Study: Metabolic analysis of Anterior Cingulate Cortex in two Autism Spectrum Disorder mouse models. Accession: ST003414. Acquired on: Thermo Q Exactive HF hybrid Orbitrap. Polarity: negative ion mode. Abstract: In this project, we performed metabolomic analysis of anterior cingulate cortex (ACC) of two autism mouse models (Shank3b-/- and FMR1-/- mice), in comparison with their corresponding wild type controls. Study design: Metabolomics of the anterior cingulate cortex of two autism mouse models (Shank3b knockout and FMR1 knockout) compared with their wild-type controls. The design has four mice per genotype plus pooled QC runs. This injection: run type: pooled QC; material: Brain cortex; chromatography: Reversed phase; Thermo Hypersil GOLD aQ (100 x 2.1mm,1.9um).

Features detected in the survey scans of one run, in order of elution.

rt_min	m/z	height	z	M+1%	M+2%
13.79	640.4056	2.1e5	-	-	-
13.79	115.9253	1.7e5	-	-	-
13.79	264.1975	1.5e5	-	-	-
13.79	540.3777	1.3e5	-	-	-
13.81	299.0272	4.1e5	-	-	-
13.81	393.1788	3.2e5	-	-	-
13.81	313.1488	1.7e5	-	-	-
13.81	447.0655	1.3e5	-	-	-
13.82	291.1974	1.8e5	-	-	-
13.82	335.1904	1.3e5	-	-	-
13.82	317.1799	1.1e5	-	-	-
13.84	343.2287	1.2e6	1	26	-
13.84	315.2548	2.4e5	-	-	-
13.84	439.3438	1.2e5	-	-	-
13.85	234.1506	2.8e5	-	-	-
13.85	309.1750	2.5e5	-	-	-
13.85	358.2975	1.1e5	-	-	-
13.87	257.2128	1.1e6	1	16	-
13.87	307.1953	2.5e5	-	-	-
13.88	345.2444	2.8e5	-	-	-
13.88	591.4139	1.8e5	-	-	-
13.88	540.2748	1.6e5	-	-	-
13.88	369.1383	1.5e5	-	-	-
13.88	538.2592	1.4e5	-	-	-
13.89	429.2768	4.0e5	-	-	-
13.89	309.2445	1.1e5	-	-	-
13.89	494.2905	1.1e5	-	-	-
13.91	287.2235	2.5e5	-	-	-
13.91	820.3616	2.4e5	2	74	-
13.92	381.0854	3.3e5	-	-	-
13.92	323.2600	2.6e5	-	-	-
13.92	381.2369	2.5e5	-	-	-
13.92	445.2609	1.4e5	-	-	-
13.92	293.1804	1.2e5	-	-	-
13.94	301.2181	5.9e5	1	22	-
13.94	237.1867	2.6e5	-	-	-
13.94	517.3548	2.2e5	-	-	-
13.94	412.3192	2.1e5	-	-	-
13.94	306.9078	1.4e5	-	-	-
13.97	293.2130	8.8e5	1	19	-
13.97	347.2601	7.4e5	1	24	-
13.97	471.3348	3.9e5	1	29	-
13.97	149.0246	3.3e5	-	-	-
13.98	890.5941	2.5e5	-	-	-
13.98	381.0720	2.5e5	-	-	-
13.98	323.1982	1.7e5	-	-	-
14.00	311.2599	2.7e5	-	-	-
14.00	669.4579	2.7e5	1	46	-
14.00	264.0429	1.2e5	-	-	-
14.01	314.2341	4.4e5	-	-	-
14.01	383.1936	3.1e5	-	-	-
14.01	391.1785	1.8e5	-	-	-
14.01	165.8379	1.5e5	-	-	-
14.03	299.0271	2.0e5	-	-	-
14.04	243.1971	1.3e6	1	15	-
14.04	841.5819	1.2e6	1	28	7
14.04	383.2209	7.7e5	-	-	-
14.04	115.9231	3.2e5	-	-	-
14.06	341.2131	5.9e5	-	-	-
14.06	281.2126	3.9e5	-	-	-
14.06	321.1754	3.6e5	-	-	-
14.06	115.9434	2.4e5	-	-	-
14.06	365.1791	2.0e5	-	-	-
14.06	440.0416	2.0e5	-	-	-
14.06	235.1708	1.7e5	-	-	-
14.07	343.2286	1.4e6	1	21	-
14.07	393.1726	5.4e5	-	-	-
14.07	301.1670	5.4e5	-	-	-
14.07	381.3489	4.9e5	1	22	-
14.07	645.3280	2.6e5	-	-	-
14.07	279.1638	2.4e5	-	-	-
14.07	619.4451	2.1e5	-	-	-
14.07	397.1697	1.9e5	-	-	-
14.07	633.3695	1.9e5	-	-	-
14.07	427.0892	1.8e5	-	-	-
14.07	447.0654	1.8e5	-	-	-
14.07	488.1302	1.7e5	-	-	-
14.07	465.1035	1.3e5	-	-	-
14.07	208.0466	1.2e5	-	-	-
14.07	487.1319	1.2e5	-	-	-
14.09	525.6666	2.1e5	-	-	-
14.09	442.0374	1.9e5	-	-	-
14.09	381.2515	1.6e5	-	-	-
14.09	385.3161	1.2e5	-	-	-
14.09	856.5728	1.2e5	-	-	-
14.10	257.2128	7.9e5	-	-	-
14.10	283.2285	7.3e5	-	-	-
14.10	263.2022	4.5e5	-	-	-
14.10	204.0306	2.4e5	-	-	-
14.10	726.5468	2.0e5	-	-	-
14.10	1216.3103	1.6e5	-	-	-
14.12	327.1645	1.2e6	1	16	-
14.12	313.2393	5.3e5	1	24	-
14.12	315.2549	4.4e5	-	-	-
14.12	591.4139	3.4e5	-	-	-
14.12	369.1379	2.7e5	-	-	-
14.12	865.5053	2.3e5	-	-	-
14.12	322.2759	2.1e5	-	-	-
14.12	1216.1685	2.1e5	-	-	-
14.12	382.2965	2.0e5	-	-	-
14.12	1064.2713	1.8e5	-	-	-
14.12	945.7967	1.5e5	-	-	-
14.13	790.5634	7.0e5	-	-	-
14.13	384.3125	5.0e5	-	-	-
14.13	381.1914	4.9e5	-	-	-
14.13	381.3419	4.1e5	-	-	-
14.13	284.2239	3.0e5	-	-	-
14.13	225.2231	2.4e5	-	-	-
14.13	324.2916	1.9e5	-	-	-
14.13	884.5401	1.7e5	-	-	-
14.13	443.0664	1.6e5	-	-	-
14.13	321.2922	1.1e5	-	-	-
14.15	375.0948	3.1e5	1	29	-
14.15	323.2604	2.9e5	-	-	-
14.15	532.2587	1.3e5	-	-	-
14.17	371.3172	2.8e5	-	-	-
14.17	1064.0223	1.5e5	-	-	-
14.17	321.0908	1.4e5	-	-	-
14.18	421.2272	1.0e6	1	25	-
14.18	918.9863	4.0e5	-	-	-
14.18	883.5367	3.5e5	-	-	-
14.18	365.3433	3.4e5	-	-	-
14.18	325.2754	3.0e5	-	-	-
14.18	305.1801	2.8e5	-	-	-
14.18	919.4875	1.7e5	-	-	-
14.20	917.4816	1.4e6	2	94	-
14.20	381.3556	4.1e5	-	-	-
14.20	345.2441	2.9e5	-	-	-
14.20	163.8408	1.8e5	-	-	-
14.20	447.0651	1.3e5	-	-	-
14.21	497.1543	1.4e6	-	-	-
14.21	287.2234	8.6e5	-	-	-
14.21	498.1538	7.7e5	1	45	-
14.21	321.2208	6.0e5	-	-	-
14.21	522.2641	1.6e5	-	-	-
14.21	498.2637	1.3e5	-	-	-
14.21	381.2597	1.3e5	-	-	-
14.23	224.0279	7.9e5	-	-	-
14.23	165.0413	6.2e5	-	-	-
14.23	225.0258	5.4e5	-	-	-
14.23	149.0100	4.2e5	-	-	-
14.23	240.0591	4.0e5	-	-	-
14.23	241.0571	2.6e5	-	-	-
14.23	373.0456	2.2e5	-	-	-
14.23	299.0273	1.8e5	-	-	-
14.23	464.2513	1.1e5	-	-	-
14.23	492.2304	1.1e5	-	-	-
14.24	321.2108	6.1e5	-	-	-
14.24	360.2223	4.3e5	-	-	-
14.24	791.5665	4.0e5	-	-	-
14.24	381.1603	3.4e5	-	-	-
14.24	452.2793	3.0e5	-	-	-
14.24	410.2484	1.1e5	-	-	-
14.26	319.1956	1.3e6	-	-	-
14.26	526.3162	7.0e5	1	26	-
14.26	541.1794	5.1e5	-	-	-
14.26	419.1227	2.1e5	-	-	-
14.26	375.2017	1.5e5	-	-	-
14.26	321.1707	1.2e5	-	-	-
14.27	319.2287	4.2e5	-	-	-
14.27	367.2860	1.9e5	-	-	-
14.27	384.2765	1.1e5	-	-	-
14.29	918.4848	8.1e5	-	-	-
14.29	299.2598	6.9e5	-	-	-
14.29	387.1479	5.7e5	1	28	-
14.29	331.2500	3.8e5	-	-	-
14.29	585.2057	3.4e5	-	-	-
14.29	441.1809	2.9e5	-	-	-
14.29	381.1773	1.7e5	-	-	-
14.29	386.1519	1.2e5	-	-	-
14.30	283.2284	8.4e5	1	17	-
14.30	337.1861	6.0e5	1	24	-
14.30	186.9741	1.4e5	-	-	-
14.30	115.9259	1.4e5	-	-	-
14.32	481.2585	5.7e5	1	24	-
14.32	381.0718	3.3e5	-	-	-
14.32	891.5971	1.4e5	-	-	-
14.32	385.2174	1.4e5	-	-	-
14.32	382.3510	1.3e5	-	-	-
14.32	845.6125	1.3e5	-	-	-
14.33	617.3591	1.2e6	1	34	18
14.33	420.2441	1.3e5	-	-	-
14.33	866.5082	1.1e5	-	-	-
14.35	450.2637	1.1e6	-	-	-
14.35	661.3854	7.6e5	-	-	-
14.35	705.4120	4.5e5	-	-	-
14.35	792.5751	2.3e5	-	-	-
14.35	749.4382	2.3e5	-	-	-
14.35	377.2326	1.9e5	-	-	-
14.35	801.9439	1.6e5	-	-	-
14.35	519.1572	1.5e5	-	-	-
14.35	474.1535	1.2e5	-	-	-
14.36	407.1882	8.2e5	-	-	-
14.36	423.1157	8.2e5	1	22	-
14.36	651.3772	4.2e5	-	-	-
14.36	647.3854	3.3e5	-	-	-
14.36	725.3622	2.8e5	-	-	-
14.36	441.1055	2.8e5	-	-	-
14.36	454.0564	2.6e5	-	-	-
14.36	379.1936	2.0e5	-	-	-
14.36	492.1230	1.8e5	-	-	-
14.36	868.6901	1.8e5	-	-	-
14.36	763.3274	1.8e5	-	-	-
14.36	501.1478	1.7e5	-	-	-
14.36	851.4743	1.6e5	-	-	-
14.36	535.1298	1.3e5	-	-	-
14.36	503.1445	1.3e5	-	-	-
14.36	490.2492	1.2e5	-	-	-
14.36	548.1489	1.1e5	-	-	-
14.38	115.9435	2.8e5	-	-	-
14.38	459.1381	2.0e5	-	-	-
14.39	643.2908	8.9e5	1	36	-
14.39	381.3484	5.6e5	-	-	-
14.39	409.2457	5.2e5	-	-	-
14.39	563.4177	4.6e5	-	-	-
14.39	627.3807	4.2e5	-	-	-
14.39	507.2741	4.0e5	-	-	-
14.39	478.2948	3.4e5	-	-	-
14.39	371.0668	2.9e5	-	-	-
14.39	355.1957	2.7e5	-	-	-
14.41	309.2056	8.2e5	-	-	-
14.41	289.2197	6.4e5	-	-	-
14.41	333.2267	6.4e5	-	-	-
14.41	658.4198	5.5e5	-	-	-
14.41	593.4308	3.7e5	-	-	-
14.41	257.2130	2.8e5	-	-	-
14.41	894.4610	2.2e5	-	-	-
14.41	436.1357	2.1e5	-	-	-
14.41	245.1948	2.1e5	-	-	-
14.41	490.1257	1.9e5	-	-	-
14.41	841.5046	1.2e5	-	-	-
14.42	299.2599	8.7e5	-	-	-
14.42	142.0677	8.1e5	-	-	-
14.42	305.2158	3.4e5	-	-	-
14.42	623.4174	3.3e5	-	-	-
14.42	142.0712	3.3e5	-	-	-
14.42	142.3187	2.5e5	-	-	-
14.42	154.8231	2.1e5	-	-	-
14.44	684.2107	1.4e6	-	-	-
14.44	131.0703	8.1e5	-	-	-
14.44	481.2364	7.5e5	1	26	-
14.44	168.9635	6.5e5	-	-	-
14.44	444.2438	5.9e5	-	-	-
14.44	1093.5571	5.3e5	1	59	-
14.44	152.9963	4.7e5	-	-	-
14.44	668.1949	3.7e5	-	-	-
14.44	850.4718	3.5e5	-	-	-
14.44	102.5601	3.3e5	-	-	-
14.44	131.0734	3.2e5	-	-	-
14.44	505.1379	2.8e5	1	48	-
14.44	641.2193	2.7e5	-	-	-
14.44	568.5011	2.2e5	-	-	-
14.44	625.1864	2.2e5	-	-	-
14.44	537.2349	1.9e5	-	-	-
14.44	429.1983	1.7e5	-	-	-
14.44	134.9931	1.6e5	-	-	-
14.44	847.6279	1.4e5	-	-	-
14.44	287.2232	1.2e5	-	-	-
14.46	345.2111	1.2e6	-	-	-
14.46	386.2377	1.1e6	-	-	-
14.46	1049.5663	8.0e5	-	-	-
14.46	606.2827	7.3e5	1	27	-
14.46	624.2067	5.9e5	1	34	-
14.46	435.1339	5.9e5	-	-	-
14.46	599.4178	5.1e5	1	52	-
14.46	445.2404	4.8e5	1	36	-
14.46	381.3417	4.6e5	-	-	-
14.46	488.2509	4.4e5	-	-	-
14.46	506.3493	3.4e5	-	-	-
14.46	489.2476	3.2e5	-	-	-
14.46	154.9478	3.0e5	-	-	-
14.46	131.3213	2.3e5	-	-	-
14.46	367.2169	2.2e5	-	-	-
14.46	186.9740	1.7e5	-	-	-
14.46	504.1413	1.5e5	-	-	-
14.47	1025.5663	6.8e5	1	56	-
14.47	431.1547	4.6e5	-	-	-
14.47	491.1224	3.8e5	-	-	-
14.47	487.2544	2.8e5	-	-	-
14.47	464.1292	2.7e5	-	-	-
14.47	864.5778	2.3e5	-	-	-
14.47	595.2895	2.3e5	-	-	-
14.47	321.2439	2.3e5	-	-	-
14.47	384.2552	2.2e5	-	-	-
14.47	445.1747	2.0e5	-	-	-
14.47	481.1738	1.9e5	-	-	-
14.47	567.2262	1.9e5	-	-	-
14.47	536.2375	1.8e5	-	-	-
14.47	463.2527	1.6e5	-	-	-
14.47	552.2749	1.4e5	-	-	-
14.47	239.0343	1.1e5	-	-	-
14.49	552.3105	5.4e5	-	-	-
14.49	354.2445	5.1e5	-	-	-
14.49	285.2441	4.7e5	-	-	-
14.49	125.0704	4.1e5	-	-	-
14.49	582.2828	3.8e5	-	-	-
14.49	642.3431	3.8e5	-	-	-
14.49	600.2050	3.1e5	-	-	-
14.49	419.2449	2.4e5	-	-	-
14.49	549.1456	2.4e5	-	-	-
14.49	152.0196	1.8e5	-	-	-
14.49	260.9567	1.2e5	-	-	-
14.49	868.6904	1.2e5	-	-	-
14.50	360.2551	1.0e6	-	-	-
14.50	449.3283	5.2e5	-	-	-
14.50	381.3550	5.0e5	1	35	-
14.50	612.3319	4.1e5	-	-	-
14.50	115.8983	3.0e5	-	-	-
14.50	1067.6146	2.9e5	-	-	-
14.50	520.2693	2.0e5	-	-	-
14.50	421.2403	1.9e5	-	-	-
14.50	115.9163	1.6e5	-	-	-
14.50	411.2051	1.3e5	-	-	-
14.52	476.2796	1.2e6	1	31	-
14.52	507.2741	8.7e5	1	24	-
14.52	269.2128	6.2e5	-	-	-
14.52	412.3444	4.8e5	-	-	-
14.52	361.2595	4.5e5	-	-	-
14.52	430.1586	2.5e5	-	-	-
14.52	199.8518	1.6e5	-	-	-
14.52	432.1566	1.5e5	-	-	-
14.52	352.3233	1.5e5	-	-	-
14.52	500.1531	1.2e5	-	-	-
14.52	478.1448	1.2e5	-	-	-
14.53	528.3104	8.2e5	1	27	-
14.53	383.2924	5.9e5	-	-	-
14.53	588.3322	5.4e5	1	36	-
14.53	325.2180	4.7e5	-	-	-
14.53	618.3426	4.2e5	-	-	-
14.53	457.2368	3.3e5	-	-	-
14.53	431.3176	2.9e5	-	-	-
14.53	157.0875	1.9e5	-	-	-
14.55	796.5534	7.1e5	-	-	-
14.55	311.2053	3.4e5	-	-	-
14.55	325.2753	2.4e5	-	-	-
14.55	375.2365	2.4e5	-	-	-
14.55	685.3507	2.3e5	-	-	-
14.55	193.0157	2.3e5	-	-	-
14.55	674.2780	1.9e5	-	-	-
14.55	521.2248	1.9e5	-	-	-
14.55	423.2612	1.9e5	-	-	-
14.55	374.2402	1.7e5	-	-	-
14.55	165.8379	1.6e5	-	-	-
14.55	348.2468	1.6e5	-	-	-
14.56	589.4339	1.2e6	1	42	-
14.56	359.2421	1.1e6	-	-	-
14.56	450.2638	1.1e6	-	-	-
14.56	388.2866	1.0e6	-	-	-
14.56	381.1914	8.4e5	-	-	-
14.56	818.5929	8.4e5	-	-	-
14.56	380.2175	6.0e5	-	-	-
14.56	429.1800	5.9e5	-	-	-
14.56	358.2458	5.5e5	-	-	-
14.56	381.0728	5.5e5	-	-	-
14.56	366.2014	4.0e5	-	-	-
14.56	430.1786	3.7e5	-	-	-
14.56	480.1426	1.9e5	-	-	-
14.56	436.2046	1.7e5	-	-	-
14.56	475.2058	1.7e5	-	-	-
14.58	315.2347	6.4e5	-	-	-
14.58	430.2971	5.9e5	-	-	-
14.58	353.1432	5.6e5	-	-	-
14.58	619.4468	4.6e5	-	-	-
14.58	541.4479	3.8e5	-	-	-
14.58	687.4046	3.4e5	-	-	-
14.58	620.4479	3.0e5	-	-	-
14.58	167.0194	2.6e5	-	-	-
14.58	341.2511	2.6e5	-	-	-
14.58	351.2915	2.6e5	-	-	-
14.59	625.3834	1.2e6	-	-	-
14.59	313.0789	7.0e5	-	-	-
14.59	670.3954	6.9e5	-	-	-
14.59	291.2336	5.0e5	-	-	-
14.59	403.1961	3.5e5	-	-	-
14.59	653.3022	3.0e5	-	-	-
14.59	448.2230	2.7e5	-	-	-
14.59	324.1928	2.7e5	-	-	-
14.59	434.2072	2.7e5	-	-	-
14.59	533.2891	1.8e5	-	-	-
14.59	388.2557	1.7e5	-	-	-
14.59	487.2225	1.7e5	-	-	-
14.59	477.2174	1.6e5	-	-	-
14.59	764.5249	1.5e5	-	-	-
14.61	427.2018	1.3e6	-	-	-
14.61	437.1314	1.2e6	-	-	-
14.61	473.2073	1.0e6	1	31	-
14.61	381.3486	9.2e5	-	-	-
14.61	463.2263	8.6e5	-	-	-
14.61	570.2845	7.0e5	-	-	-
14.61	418.2316	5.9e5	-	-	-
14.61	224.0283	4.4e5	-	-	-
14.61	421.2042	4.1e5	-	-	-
14.61	392.2350	3.8e5	-	-	-
14.61	353.2165	3.1e5	-	-	-
14.61	397.2369	3.0e5	-	-	-
14.63	108.9966	9.3e5	-	-	-
14.63	347.2435	7.5e5	-	-	-
14.63	364.2037	5.3e5	-	-	-
14.63	394.2340	4.6e5	-	-	-
14.63	204.0908	3.3e5	-	-	-
